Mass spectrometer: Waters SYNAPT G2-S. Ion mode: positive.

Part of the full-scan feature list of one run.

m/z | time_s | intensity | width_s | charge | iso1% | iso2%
401.398 | 6 | 6.1e2 | 25 | - | - | -
137.094 | 7 | 3.2e2 | 5 | - | - | -
210.943 | 8 | 7.0e2 | 4 | - | - | -
355.332 | 8 | 6.3e2 | 21 | - | - | -
313.883 | 8 | 6.3e2 | 7 | - | - | -
467.447 | 9 | 6.6e2 | 16 | - | - | -
296.229 | 9 | 5.2e2 | 8 | - | - | -
629.597 | 9 | 5.1e2 | 12 | - | - | -
380.339 | 9 | 4.0e2 | 6 | - | - | -
227.052 | 10 | 6.1e2 | 6 | - | - | -
603.573 | 10 | 5.1e2 | 15 | - | - | -
411.281 | 10 | 4.8e2 | 16 | - | - | -
606.594 | 10 | 4.5e2 | 7 | - | - | -
255.254 | 10 | 4.1e2 | 9 | - | - | -
507.452 | 10 | 4.1e2 | 6 | - | - | -
308.897 | 11 | 8.1e2 | 12 | - | - | -
312.876 | 11 | 5.2e2 | 8 | - | - | -
325.869 | 11 | 3.7e2 | 10 | - | - | -
209.954 | 13 | 1.1e3 | 16 | - | - | -
385.891 | 13 | 5.9e2 | 5 | - | - | -
265.112 | 13 | 5.8e2 | 21 | - | - | -
221.910 | 13 | 5.5e2 | 10 | - | - | -
397.274 | 13 | 5.1e2 | 8 | - | - | -
434.815 | 13 | 4.3e2 | 10 | - | - | -
149.967 | 13 | 3.9e2 | 18 | - | - | -
207.997 | 14 | 5.5e2 | 48 | - | - | -
592.521 | 15 | 7.4e2 | 10 | - | - | -
159.958 | 15 | 7.1e2 | 7 | - | - | -
334.913 | 15 | 4.2e2 | 9 | - | - | -
445.873 | 15 | 3.8e2 | 10 | - | - | -
493.470 | 15 | 3.7e2 | 9 | - | - | -
324.871 | 15 | 3.6e2 | 7 | - | - | -
195.941 | 15 | 3.2e2 | 9 | - | - | -
259.911 | 16 | 1.2e3 | 9 | - | - | -
396.845 | 16 | 5.2e2 | 9 | - | - | -
234.961 | 16 | 4.9e2 | 12 | - | - | -
197.911 | 17 | 1.2e3 | 11 | - | - | -
293.887 | 17 | 9.1e2 | 18 | - | - | -
255.875 | 17 | 7.5e2 | 31 | - | - | -
389.870 | 17 | 5.1e2 | 9 | - | - | -
282.155 | 17 | 4.8e2 | 12 | - | - | -
276.921 | 17 | 4.8e2 | 23 | - | - | -
325.249 | 17 | 4.5e2 | 10 | - | - | -
397.856 | 17 | 4.0e2 | 8 | - | - | -
383.383 | 17 | 3.8e2 | 8 | - | - | -
257.899 | 18 | 6.2e2 | 15 | - | - | -
348.114 | 18 | 4.8e2 | 12 | - | - | -
144.866 | 18 | 4.2e2 | 10 | - | - | -
235.224 | 18 | 3.9e2 | 13 | - | - | -
321.875 | 18 | 3.1e2 | 7 | - | - | -
285.903 | 19 | 6.6e2 | 9 | - | - | -
208.925 | 19 | 5.3e2 | 11 | - | - | -
154.967 | 19 | 5.3e2 | 37 | - | - | -
293.240 | 19 | 4.8e2 | 23 | - | - | -
245.885 | 19 | 4.6e2 | 20 | - | - | -
140.973 | 19 | 4.0e2 | 13 | - | - | -
308.873 | 19 | 3.6e2 | 8 | - | - | -
235.885 | 20 | 7.8e2 | 7 | - | - | -
197.903 | 20 | 5.5e2 | 9 | - | - | -
354.242 | 20 | 5.1e2 | 21 | - | - | -
409.263 | 20 | 4.0e2 | 9 | - | - | -
353.312 | 21 | 8.4e2 | 26 | - | - | -
254.914 | 21 | 7.6e2 | 15 | - | - | -
368.306 | 21 | 5.4e2 | 18 | - | - | -
317.086 | 21 | 4.9e2 | 40 | - | - | -
277.114 | 21 | 4.6e2 | 10 | - | - | -
313.204 | 21 | 3.9e2 | 10 | - | - | -
182.991 | 21 | 3.8e2 | 13 | - | - | -
414.331 | 22 | 6.4e2 | 21 | - | - | -
231.907 | 22 | 5.7e2 | 36 | - | - | -
179.112 | 22 | 4.9e2 | 13 | - | - | -
265.886 | 22 | 4.8e2 | 16 | - | - | -
312.877 | 22 | 4.5e2 | 13 | - | - | -
430.211 | 22 | 4.3e2 | 18 | - | - | -
302.886 | 22 | 4.2e2 | 8 | - | - | -
406.853 | 22 | 3.9e2 | 10 | - | - | -
311.872 | 22 | 3.9e2 | 7 | - | - | -
293.875 | 23 | 1.8e3 | 22 | - | - | -
296.872 | 23 | 1.3e3 | 5 | - | - | -
266.939 | 23 | 4.6e2 | 9 | - | - | -
414.805 | 23 | 4.4e2 | 17 | - | - | -
219.944 | 25 | 1.1e3 | 16 | - | - | -
214.926 | 25 | 7.4e2 | 9 | - | - | -
297.870 | 25 | 7.2e2 | 13 | - | - | -
243.903 | 25 | 5.7e2 | 18 | - | - | -
228.890 | 25 | 5.6e2 | 6 | - | - | -
302.111 | 25 | 5.5e2 | 19 | - | - | -
307.296 | 25 | 4.3e2 | 17 | - | - | -
356.343 | 25 | 3.8e2 | 10 | - | - | -
328.856 | 25 | 3.8e2 | 7 | - | - | -
220.876 | 25 | 3.7e2 | 13 | - | - | -
151.112 | 25 | 3.6e2 | 8 | - | - | -
219.949 | 26 | 1.7e3 | 24 | - | - | -
258.875 | 26 | 8.8e2 | 12 | - | - | -
331.875 | 26 | 6.8e2 | 28 | - | - | -
181.932 | 26 | 6.4e2 | 51 | - | - | -
254.890 | 26 | 5.6e2 | 24 | - | - | -
378.320 | 26 | 5.1e2 | 11 | - | - | -
605.593 | 26 | 5.1e2 | 5 | - | - | -
353.219 | 26 | 4.9e2 | 45 | - | - | -
